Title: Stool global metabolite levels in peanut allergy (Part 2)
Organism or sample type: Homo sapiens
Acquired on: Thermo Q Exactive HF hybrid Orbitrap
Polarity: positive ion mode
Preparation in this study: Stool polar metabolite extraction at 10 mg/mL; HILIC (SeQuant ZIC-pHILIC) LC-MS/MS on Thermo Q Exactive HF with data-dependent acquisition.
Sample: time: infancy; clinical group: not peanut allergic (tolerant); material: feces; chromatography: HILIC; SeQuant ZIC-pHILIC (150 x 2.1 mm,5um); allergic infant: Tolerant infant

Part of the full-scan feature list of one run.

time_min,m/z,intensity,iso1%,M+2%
10.04,86.3668,1.2e5,-,-
10.04,347.2277,1.1e5,-,-
10.04,121.7880,1.1e5,-,-
10.06,274.1864,4.3e5,-,-
10.06,160.0610,2.7e5,-,-
10.06,260.1245,2.5e5,-,-
10.06,168.0148,2.5e5,-,-
10.06,70.6985,2.4e5,-,-
10.06,421.1647,2.2e5,-,-
10.06,145.5682,2.2e5,-,-
10.06,86.3656,2.0e5,-,-
10.06,77.9452,1.2e5,-,-
10.06,96.2283,1.2e5,-,-
10.08,128.0710,5.4e5,-,-
10.08,203.1027,2.7e5,-,-
10.08,275.1223,2.6e5,-,-
10.08,261.1458,2.5e5,-,-
10.08,349.1092,2.4e5,-,-
10.08,188.0351,2.2e5,-,-
10.08,225.1194,2.2e5,-,-
10.08,107.8832,1.7e5,-,-
10.10,163.1332,4.0e5,-,-
10.10,172.0671,3.6e5,-,-
10.10,144.1026,3.0e5,-,-
10.10,275.1243,2.7e5,-,-
10.10,261.1439,2.6e5,-,-
10.10,112.0760,2.2e5,-,-
10.10,344.1539,2.2e5,-,-
10.13,217.1555,5.4e5,-,-
10.13,274.1887,3.8e5,-,-
10.13,161.0923,2.7e5,-,-
10.13,89.0350,2.3e5,-,-
10.13,204.0973,2.2e5,-,-
10.13,175.1493,2.1e5,-,-
10.13,277.0900,1.9e5,-,-
10.13,248.1252,1.9e5,-,-
10.13,214.0903,1.8e5,-,-
10.13,378.2128,1.8e5,-,-
10.13,163.0602,1.5e5,-,-
10.13,176.1051,1.5e5,-,-
10.13,180.0446,1.4e5,-,-
10.13,156.1023,1.4e5,-,-
10.13,186.0763,1.4e5,-,-
10.13,168.0151,1.3e5,-,-
10.13,368.2535,1.3e5,-,-
10.13,196.0583,1.3e5,-,-
10.13,205.0902,1.2e5,-,-
10.15,449.2297,6.1e5,24,-
10.15,146.1520,5.6e5,-,-
10.15,248.1117,2.9e5,-,-
10.15,248.1226,2.8e5,-,-
10.15,214.0820,2.5e5,-,-
10.15,190.0820,2.1e5,-,-
10.15,466.2021,2.1e5,-,-
10.15,261.1069,1.7e5,-,-
10.15,247.1107,1.6e5,-,-
10.15,273.1455,1.6e5,-,-
10.15,216.0862,1.6e5,-,-
10.15,219.0972,1.3e5,-,-
10.15,272.1332,1.3e5,-,-
10.15,421.1657,1.1e5,-,-
10.18,449.2339,5.8e5,25,-
10.18,204.0986,2.5e5,-,-
10.18,89.0353,2.1e5,-,-
10.18,291.1182,1.8e5,-,-
10.18,97.9920,1.7e5,-,-
10.18,267.1329,1.4e5,-,-
10.18,273.1433,1.3e5,-,-
10.18,219.0987,1.2e5,-,-
10.18,246.1329,1.2e5,-,-
10.18,314.1838,1.1e5,-,-
10.20,201.6268,1.9e5,-,-
10.20,143.0820,1.6e5,-,-
10.20,205.0910,1.3e5,-,-
10.20,378.2153,1.2e5,-,-
10.20,331.2104,1.0e5,-,-
10.20,335.1434,1.0e5,-,-
10.22,466.2074,1.7e5,-,-
10.22,349.1125,1.1e5,-,-
10.22,128.0712,1.1e5,-,-
10.22,112.0763,9.8e4,-,-
10.22,375.1492,9.8e4,-,-
10.24,234.0782,2.1e5,-,-
10.24,214.0831,1.4e5,-,-
10.24,274.0934,1.4e5,-,-
10.24,192.1233,1.3e5,-,-
10.24,275.1336,1.3e5,-,-
10.24,282.1172,1.3e5,-,-
10.24,130.0504,1.1e5,-,-
10.24,281.1512,1.1e5,-,-
10.24,331.2069,1.0e5,-,-
10.26,149.1174,4.1e5,-,-
10.26,203.0531,3.0e5,-,-
10.26,275.1362,1.9e5,-,-
10.26,319.1528,1.3e5,-,-
10.26,267.1352,1.1e5,-,-
10.26,146.9805,1.1e5,-,-
10.28,218.1029,4.2e5,-,-
10.28,315.1537,3.5e5,20,-
10.28,246.1824,2.5e5,-,-
10.28,214.0914,2.1e5,-,-
10.28,130.0869,1.7e5,-,-
10.28,274.0906,1.5e5,-,-
10.28,163.0716,1.2e5,-,-
10.28,307.0985,1.1e5,-,-
10.28,205.0823,1.1e5,-,-
10.28,281.1482,1.0e5,-,-
10.31,152.1285,3.1e5,-,-
10.31,465.2078,2.8e5,-,-
10.31,246.1802,2.5e5,-,-
10.31,192.1239,1.2e5,-,-
10.33,147.0766,6.0e5,-,-
10.33,315.1562,4.3e5,16,-
10.33,465.2118,2.5e5,-,-
10.33,337.1354,2.2e5,-,-
10.33,180.1594,1.3e5,-,-
10.33,90.0920,1.0e5,-,-
10.35,386.1638,2.2e5,24,-
10.35,209.1273,1.5e5,-,-
10.38,386.1679,2.8e5,19,-
10.38,337.1386,2.0e5,-,-
10.38,285.6595,1.5e5,56,-
10.38,344.1570,1.4e5,-,-
10.38,307.1020,1.3e5,-,-
10.40,216.0977,1.8e5,-,-
10.40,86.0970,1.2e5,-,-
10.42,148.0607,4.0e5,-,-
10.42,171.1132,3.5e5,-,-
10.42,255.1350,3.4e5,-,-
10.42,234.0765,2.4e5,-,-
10.42,365.1073,1.9e5,-,-
10.42,198.0974,1.5e5,-,-
10.42,283.1415,1.2e5,-,-
10.42,285.6623,1.1e5,-,-
10.42,291.1535,1.1e5,-,-
10.42,265.1282,1.0e5,-,-
10.44,144.9827,4.5e5,-,-
10.44,216.0988,1.8e5,-,-
10.44,287.1250,1.5e5,-,-
10.44,291.1564,1.1e5,-,-
10.46,178.0714,5.0e5,-,-
10.46,310.1116,2.2e5,-,-
10.46,258.1839,1.4e5,-,-
10.49,310.1146,2.4e5,-,-
10.49,233.0642,2.0e5,-,-
10.49,178.1078,1.6e5,-,-
10.49,242.1008,1.2e5,-,-
10.51,104.1074,3.6e5,-,-
10.51,287.1221,1.9e5,-,-
10.51,228.1087,1.7e5,-,-
10.51,180.1599,1.4e5,-,-
10.51,204.1238,1.1e5,-,-
10.51,283.1386,1.1e5,-,-
10.53,213.0986,3.9e5,-,-
10.53,266.1235,3.3e5,-,-
10.53,220.0822,3.1e5,-,-
10.53,183.0868,2.4e5,-,-
10.53,180.0448,1.6e5,-,-
10.53,242.1036,1.4e5,-,-
10.53,210.0983,1.1e5,-,-
10.53,236.0596,1.1e5,-,-
10.55,97.9919,1.9e5,-,-
10.55,233.0623,1.9e5,-,-
10.55,260.1252,1.5e5,-,-
10.55,211.0577,1.2e5,-,-
10.55,142.0741,1.0e5,-,-
10.57,176.1283,4.6e5,-,-
10.57,352.1600,4.6e5,-,-
10.57,236.1843,3.8e5,-,-
10.57,346.1985,2.9e5,18,-
10.57,266.1245,2.5e5,-,-
10.57,156.0424,2.5e5,-,-
10.57,220.0811,2.3e5,-,-
10.57,104.0899,2.2e5,-,-
10.57,231.1462,2.1e5,-,-
10.57,258.0337,2.0e5,-,-
10.57,234.1347,1.7e5,-,-
10.57,307.1879,1.4e5,-,-
10.57,228.1069,1.4e5,-,-
10.57,202.1081,1.2e5,-,-
10.57,189.0874,1.1e5,-,-
10.57,281.0939,1.0e5,-,-
10.57,270.0985,9.9e4,-,-
10.57,225.1153,9.7e4,-,-
10.59,346.1958,3.0e5,17,-
10.59,177.5980,2.4e5,17,-
10.59,241.1305,2.3e5,-,-
10.59,104.0514,1.7e5,-,-
10.59,177.0875,1.6e5,-,-
10.59,234.1326,1.5e5,-,-
10.59,163.0605,1.4e5,-,-
10.59,143.0820,1.2e5,-,-
10.62,104.0904,2.9e5,-,-
10.62,86.0971,1.3e5,-,-
10.64,261.1625,1.3e5,-,-
10.64,353.1557,1.3e5,-,-
10.66,174.0877,3.3e5,-,-
10.66,241.1285,2.0e5,-,-
10.66,130.0868,1.8e5,-,-
10.66,145.0978,1.7e5,-,-
